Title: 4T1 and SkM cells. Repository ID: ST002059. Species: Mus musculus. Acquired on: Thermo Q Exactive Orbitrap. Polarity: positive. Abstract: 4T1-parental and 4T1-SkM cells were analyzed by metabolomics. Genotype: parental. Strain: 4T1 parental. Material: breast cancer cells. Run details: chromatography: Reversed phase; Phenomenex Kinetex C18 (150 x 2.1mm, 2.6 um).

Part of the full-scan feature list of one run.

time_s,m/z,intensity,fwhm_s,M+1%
135,179.143,1.5e3,4,-
135,299.162,1.4e3,4,-
136,335.219,9.1e3,2,-
136,330.264,7.6e3,3,-
136,313.237,6.6e3,3,-
136,124.039,1.8e3,5,-
136,200.201,1.5e5,2,10
136,365.136,1.3e4,2,-
136,163.075,1.3e4,2,-
136,343.154,6.2e3,2,-
136,351.193,2.5e3,3,-
136,296.258,2.3e3,5,-
136,118.065,2.1e3,5,-
136,228.007,2.0e3,5,-
136,333.204,1.8e3,7,-
136,125.107,1.8e3,9,-
136,211.206,1.8e3,7,-
136,112.063,1.7e3,5,-
136,770.605,1.7e3,12,-
136,151.123,1.4e3,4,-
137,104.107,4.3e5,5,-
137,86.096,2.9e4,7,-
137,88.112,1.6e4,5,-
137,343.295,1.1e4,11,-
137,94.065,1.1e4,6,-
137,233.078,6.9e3,6,-
137,74.071,6.1e3,5,-
137,125.084,5.7e3,3,-
137,315.235,4.1e3,3,-
137,198.128,3.7e3,7,-
137,319.225,3.4e3,6,-
137,105.954,3.0e3,11,-
137,357.300,2.9e3,3,-
137,492.302,2.6e3,3,-
137,227.175,2.6e3,6,-
137,114.893,2.0e3,7,-
137,128.082,2.0e3,3,-
137,377.212,1.9e3,4,-
137,323.162,1.7e3,5,-
137,136.076,1.7e3,7,-
137,193.159,1.6e3,4,-
137,189.052,1.6e3,6,-
137,321.240,1.6e3,10,-
137,199.015,1.6e3,6,-
137,284.910,1.4e3,6,-
137,87.092,1.3e3,5,-
137,400.253,1.2e4,2,-
137,837.619,2.4e3,3,-
137,153.045,1.6e3,3,-
138,83.085,1.5e3,13,-
138,279.159,1.3e5,2,16
138,301.141,6.7e4,2,-
138,317.115,5.3e4,2,20
138,149.023,4.5e4,2,-
138,228.232,1.1e4,4,-
138,190.050,1.0e4,3,-
138,324.217,8.6e3,2,-
138,215.089,2.7e3,14,-
138,81.988,2.6e3,5,-
138,152.022,2.5e3,5,-
138,84.911,2.1e3,3,-
138,175.002,1.9e3,4,-
138,330.228,1.7e3,7,-
138,194.096,1.6e3,5,-
138,159.028,1.5e3,5,-
139,79.990,2.3e4,5,-
139,114.066,1.7e4,6,-
139,218.108,2.6e3,7,-
139,85.076,1.9e3,2,-
139,286.238,1.6e3,3,-
139,136.048,1.5e3,5,-
139,147.977,1.4e3,6,-
139,125.084,4.6e3,2,-
139,244.227,2.4e3,2,-
139,811.603,2.2e3,5,-
139,300.290,2.0e3,7,-
139,414.215,1.7e3,3,-
139,245.194,1.4e3,5,-
139,526.431,1.4e3,5,-
139,332.331,1.4e3,7,-
139,205.017,1.4e3,4,-
139,98.060,1.4e3,3,-
140,321.166,1.1e4,2,-
140,100.063,4.5e3,2,-
140,94.053,4.5e3,6,-
140,85.040,2.6e3,5,-
140,422.309,2.3e3,5,-
140,111.522,2.1e3,4,-
140,379.305,1.9e3,2,-
140,335.279,5.6e3,3,-
140,352.305,5.3e3,2,-
140,214.216,5.3e3,4,-
140,357.261,4.1e3,3,-
140,404.337,3.3e3,2,-
141,316.285,4.0e4,2,17
141,326.196,3.7e4,2,-
141,303.180,3.1e4,3,-
141,360.311,2.3e4,3,-
141,313.235,1.0e4,2,-
141,346.295,7.9e3,2,-
141,291.253,7.2e3,3,-
141,353.138,6.9e3,2,-
141,308.279,5.4e3,2,-
141,345.282,2.8e3,31,-
141,210.087,1.9e3,10,-
141,643.587,1.6e3,13,-
141,302.269,3.6e4,3,16
141,258.243,3.6e4,3,17
141,247.227,1.1e4,2,-
141,288.253,7.3e3,6,-
141,324.251,6.8e3,2,32
141,89.079,2.1e3,16,-
141,214.150,1.3e3,10,-
141,70.065,1.3e3,5,-
142,283.263,6.8e3,4,-
142,125.084,5.4e3,3,-
142,332.279,4.2e3,4,-
142,240.232,3.5e3,9,-
142,462.861,1.8e3,2,-
142,84.057,1.9e4,9,-
142,722.505,6.8e3,2,-
142,299.258,3.7e3,4,-
142,492.302,1.5e3,6,-
142,284.294,1.5e3,8,-
142,138.017,1.4e3,7,-
142,151.087,1.3e3,10,-
143,106.950,1.7e4,6,-
143,272.258,1.3e4,2,-
143,179.093,1.1e4,3,-
143,74.071,6.7e3,6,-
143,678.478,5.2e3,3,-
143,310.913,3.6e3,12,-
143,178.159,2.7e3,12,-
143,705.220,2.7e3,5,-
143,478.835,1.8e3,6,-
143,165.113,1.5e3,6,-
143,708.511,1.3e3,3,-
143,634.452,7.3e3,3,35
143,125.084,5.9e3,2,-
143,81.988,1.9e3,5,-
143,655.380,1.6e3,2,-
143,113.034,1.6e3,6,-
144,590.426,8.8e3,2,-
144,546.400,8.2e3,3,-
144,595.381,3.2e3,2,-
144,254.248,2.6e3,11,-
144,639.408,2.5e3,3,-
144,91.006,2.5e3,9,-
144,200.165,2.3e3,11,-
144,207.124,1.8e3,4,-
144,502.374,5.0e3,3,-
144,507.329,2.6e3,2,-
144,259.115,1.6e3,10,-
145,337.143,1.8e4,3,-
145,172.115,3.9e3,2,-
145,419.276,3.3e3,3,-
145,463.302,3.0e3,2,-
145,112.063,2.2e3,6,-
145,441.320,1.8e3,5,-
145,210.087,2.2e3,8,-
145,307.212,1.5e3,17,-
145,198.004,1.4e3,4,-
146,214.216,3.7e4,2,-
146,125.084,9.3e3,4,-
146,172.133,4.6e3,3,-
146,342.861,3.0e3,11,-
146,419.315,2.4e3,17,-
146,312.326,2.1e3,7,-
146,758.568,1.9e3,10,-
146,186.091,1.6e3,5,-
146,300.992,1.1e4,2,-
146,369.282,2.6e3,7,-
146,206.190,2.5e3,4,-
146,268.263,2.2e3,5,-
146,199.991,2.2e3,6,-
146,473.251,2.1e3,15,-
146,321.131,1.8e3,5,-
146,142.967,1.6e3,3,-
146,145.979,1.5e3,13,-
147,120.025,3.1e3,5,-
147,322.295,3.0e3,2,-
147,133.033,2.1e3,3,-
147,141.102,1.5e3,16,-
147,364.357,1.4e3,13,-
147,85.040,6.9e4,3,-
147,261.242,6.8e3,2,-
147,133.530,4.4e3,3,-
147,349.177,2.6e3,6,-
147,305.172,2.1e3,8,-
147,256.263,1.7e3,5,-
147,153.090,1.4e3,4,-
148,637.305,1.8e5,2,33
148,654.332,7.2e4,2,37
148,696.342,3.4e4,2,-
148,659.287,2.5e4,2,-
148,675.261,2.3e4,2,-
148,682.363,1.1e4,2,-
148,491.299,6.2e3,7,-
148,376.217,5.3e3,6,-
148,124.039,1.7e3,12,-
148,763.596,1.5e3,8,-
148,89.071,1.4e3,7,-
148,228.232,2.2e4,3,17
148,84.057,2.1e4,5,7
148,151.131,5.7e3,6,-
148,377.212,2.7e3,5,-
148,153.045,2.2e3,17,-
148,410.848,2.2e3,14,-
148,128.082,2.0e3,14,-
148,747.608,1.6e3,4,-
148,83.085,1.5e3,4,-
148,144.081,1.5e3,5,-
148,787.668,1.5e3,3,-
148,123.972,1.4e3,4,-
149,179.093,1.3e4,4,-
149,138.066,2.8e3,2,-
149,171.077,1.3e3,6,-
149,89.507,1.3e3,7,-
149,178.036,1.6e3,10,-
149,135.117,1.5e3,4,-
150,88.112,2.1e4,10,-
150,106.951,1.9e4,6,-
150,353.121,1.6e4,2,-
150,186.004,1.2e4,5,15
150,164.143,8.2e3,10,-
150,172.115,7.0e3,3,-
150,556.442,6.6e3,3,-
150,98.919,3.4e3,4,-
150,111.522,3.0e3,11,-
150,114.893,2.8e3,3,-
150,540.447,1.9e3,6,-
150,132.066,1.5e3,4,-
150,168.978,1.7e4,4,-
150,475.325,9.0e3,12,-
150,112.896,8.5e3,6,-
150,125.084,6.4e3,4,-
150,429.318,4.7e3,5,-
150,152.017,4.6e3,6,-
150,354.192,3.6e3,6,-
150,106.039,3.6e3,5,-
150,210.004,3.4e3,4,-
150,85.076,3.1e3,14,-
150,600.468,2.9e3,4,-
150,517.371,2.7e3,4,-
150,264.844,2.7e3,19,-
150,162.128,2.6e3,14,-
150,117.102,2.6e3,5,-
150,643.587,2.1e3,8,-
150,91.504,2.0e3,11,-
150,130.123,1.6e3,11,-
150,170.973,1.5e3,3,-
151,84.057,2.1e4,3,-
151,468.389,6.7e3,3,-
151,512.415,6.6e3,4,31
151,424.363,5.2e3,5,-
151,473.344,2.9e3,4,-
151,385.293,2.8e3,7,-
151,128.143,1.6e3,11,-
151,111.055,1.4e3,3,-
151,407.336,3.7e3,4,-
151,151.123,2.6e3,7,-
151,106.052,1.4e3,6,-
152,336.310,2.1e3,4,-
152,130.522,1.6e3,4,-
152,72.044,1.5e3,5,-
152,111.066,1.5e3,9,-
153,526.292,9.5e4,4,32
153,90.977,4.5e4,6,-
153,217.105,3.9e4,2,-
153,86.096,2.9e4,6,-
153,136.112,2.1e4,3,-
153,137.046,1.6e4,2,-
153,132.003,1.5e4,3,-
153,108.081,1.3e4,7,-
153,258.899,1.0e4,20,-
153,173.079,1.0e4,2,-
153,548.274,6.2e3,3,-
153,231.120,6.0e3,3,-
153,164.136,4.8e3,13,-
153,245.136,4.4e3,26,-
153,259.151,3.8e3,10,-
153,152.022,3.7e3,3,-
153,496.420,3.7e3,4,-
153,380.337,3.0e3,5,-
153,215.089,3.0e3,16,-
153,145.979,2.8e3,4,-
153,451.363,2.7e3,4,-
153,570.457,2.5e3,3,-
153,303.178,2.4e3,8,-
153,175.002,2.4e3,15,-
153,199.991,2.2e3,2,-
153,114.128,2.2e3,9,-
153,215.125,2.2e3,20,-
153,294.939,2.2e3,19,-
153,813.620,2.0e3,12,-
153,129.139,1.9e3,7,-
153,147.977,1.8e3,10,-
153,162.907,1.8e3,14,-
153,226.216,1.8e3,9,-
153,194.096,1.8e3,6,-
153,209.154,1.8e3,8,-
153,266.842,1.7e3,6,-
153,745.593,1.7e3,5,-
153,84.911,1.6e3,9,-
153,530.848,1.6e3,4,-
153,185.092,1.6e3,8,-
153,211.169,1.5e3,3,-
153,89.071,1.5e3,5,-
153,97.040,1.5e3,5,-
153,299.258,1.4e3,3,-
153,84.081,6.8e3,39,-
153,363.310,3.2e3,5,-
153,119.090,2.6e3,27,-
153,110.522,1.8e3,14,-
153,99.092,1.6e3,8,-
153,284.331,1.5e3,13,-
153,192.138,1.5e3,6,-
154,268.104,1.4e3,8,-
154,554.287,4.4e3,4,-
154,341.266,3.4e3,5,-
154,200.972,3.2e3,41,-
154,405.204,2.1e3,16,-
154,336.326,2.0e3,11,-
155,319.284,4.8e3,2,-
155,344.316,4.4e3,3,-
155,230.248,1.9e3,4,-
155,275.258,9.2e3,3,-
155,332.964,5.2e3,2,-
155,179.093,4.1e3,4,-
155,297.241,3.2e3,3,-
155,837.619,2.6e3,21,-
155,94.053,2.5e3,2,-
155,289.273,1.7e3,4,-
155,83.082,1.4e3,4,-
156,369.351,1.8e4,7,27
156,111.522,3.5e3,4,-
156,758.568,3.3e3,3,-
156,364.357,2.7e3,4,-
156,359.352,2.6e3,3,-
156,286.274,2.6e3,3,-
156,213.983,2.3e3,30,-
156,207.124,2.1e3,30,-
156,658.509,1.9e3,3,-
156,419.315,1.9e3,4,-
156,321.131,1.9e3,6,-
156,214.150,1.7e3,15,-
156,135.117,1.6e3,7,-
156,177.952,1.5e3,5,-
156,228.232,6.7e3,3,-
156,352.321,3.9e3,3,-
156,121.023,2.4e3,28,-
156,143.981,1.8e3,14,-
156,122.060,1.6e3,7,-
157,227.175,2.9e3,3,-
157,205.017,1.6e3,13,-
157,125.084,7.1e3,3,-
157,570.457,6.2e3,5,31
157,614.484,4.0e3,5,-
157,231.929,1.8e3,6,-
157,159.113,1.7e3,6,-
157,140.991,1.5e3,5,-
157,239.149,1.5e3,7,-
157,165.114,1.4e3,5,-
158,575.413,2.5e3,5,-
158,200.165,2.1e3,7,-
158,144.102,2.0e3,16,-
158,183.020,1.9e3,6,-
158,83.085,1.8e3,12,-
158,152.057,1.6e3,8,-
158,369.428,1.4e3,6,-
158,619.439,1.3e3,3,-
158,300.290,7.5e3,2,-
158,553.430,2.0e3,5,-
159,452.277,7.2e3,7,38
159,421.352,4.5e3,4,-
159,476.329,4.4e3,7,-
159,130.522,1.7e3,3,-
159,763.596,1.5e3,5,-
159,240.232,1.5e3,5,-
159,502.292,1.1e5,5,26
159,526.431,1.2e4,4,26
159,482.405,9.6e3,4,30
159,438.379,8.7e3,4,31
159,524.274,8.5e3,4,-
159,487.360,6.6e3,4,-
159,465.378,4.4e3,6,-
159,531.386,4.0e3,4,-
159,378.900,2.7e3,4,-
159,333.300,2.6e3,10,-
159,194.096,2.0e3,5,-
159,307.188,2.0e3,5,-
159,554.463,1.9e3,2,-
159,478.835,1.9e3,10,-
159,377.212,1.9e3,5,-
159,226.216,1.5e3,8,-
159,305.172,1.4e3,12,-
159,106.052,1.4e3,5,-
160,394.353,6.2e3,4,-
160,350.326,4.0e3,4,-
160,151.097,3.7e3,5,-
